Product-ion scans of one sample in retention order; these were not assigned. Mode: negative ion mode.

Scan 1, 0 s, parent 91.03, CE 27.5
58.87 6
70.92 8
88.98 4
90.95 100

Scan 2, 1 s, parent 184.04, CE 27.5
57.13 5
68.96 3
72.87 5
89.03 35
93.00 7
96.67 8
101.11 8
107.19 3
108.85 17
113.03 5
120.94 7
123.87 5
125.00 17
126.11 4
139.02 100
140.02 11
152.77 6
155.16 8
164.98 98
166.08 19
167.03 13
183.91 6

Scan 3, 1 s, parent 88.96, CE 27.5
88.98 100

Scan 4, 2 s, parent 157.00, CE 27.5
71.06 1
82.98 2
98.97 1
110.99 3
111.80 1
113.02 8
116.99 2
138.99 7
157.11 100

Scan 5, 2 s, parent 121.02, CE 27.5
76.91 4
92.96 2
100.99 1
120.89 100

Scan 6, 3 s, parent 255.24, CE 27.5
179.16 2
193.12 9
197.00 1
210.02 6
211.16 8
211.96 1
227.08 5
228.18 2
230.22 1
232.86 6
235.64 9
236.75 100
238.09 12
240.19 1
241.80 3
246.94 4
255.12 39

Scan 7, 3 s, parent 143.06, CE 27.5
73.03 1
80.98 1
97.00 2
98.88 3
100.01 1
113.96 2
115.08 2
125.09 3
142.98 100

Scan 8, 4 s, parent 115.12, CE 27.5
59.07 1
70.97 2
114.97 100

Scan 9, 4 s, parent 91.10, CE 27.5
59.00 8
70.93 7
88.96 2
90.90 100

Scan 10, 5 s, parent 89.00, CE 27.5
88.89 100

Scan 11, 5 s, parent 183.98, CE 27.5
56.95 8
68.91 19
85.23 4
88.99 41
91.99 11
92.99 4
99.02 6
101.09 7
109.06 40
111.19 6
120.93 4
122.89 5
125.06 4
132.81 4
134.82 5
139.09 100
140.06 16
141.16 21
148.05 4
155.08 4
165.12 63
165.95 6

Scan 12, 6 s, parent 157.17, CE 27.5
70.90 1
72.98 1
85.00 2
97.03 1
111.09 1
113.01 6
117.15 1
120.08 1
125.16 1
128.04 1
128.92 2
139.05 7
157.04 100

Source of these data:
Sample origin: Rattus norvegicus
Mass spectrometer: Thermo Q Exactive Orbitrap
Preparation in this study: Brain hemisphere flash frozen in liquid nitrogen; reversed phase ACE Excel 2 C18-PFP column (100 x 2.1 mm, 2 um); Thermo Q Exactive Orbitrap, positive and negative modes.
Method: negative mode, reversed phase C18-PFP
Material: brain tissue
Sample: chromatography: Reversed phase; ACE Excel 2 C18-PFP (100 x 2.1mm, 2um)
Data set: Cocaine administration and withdrawal
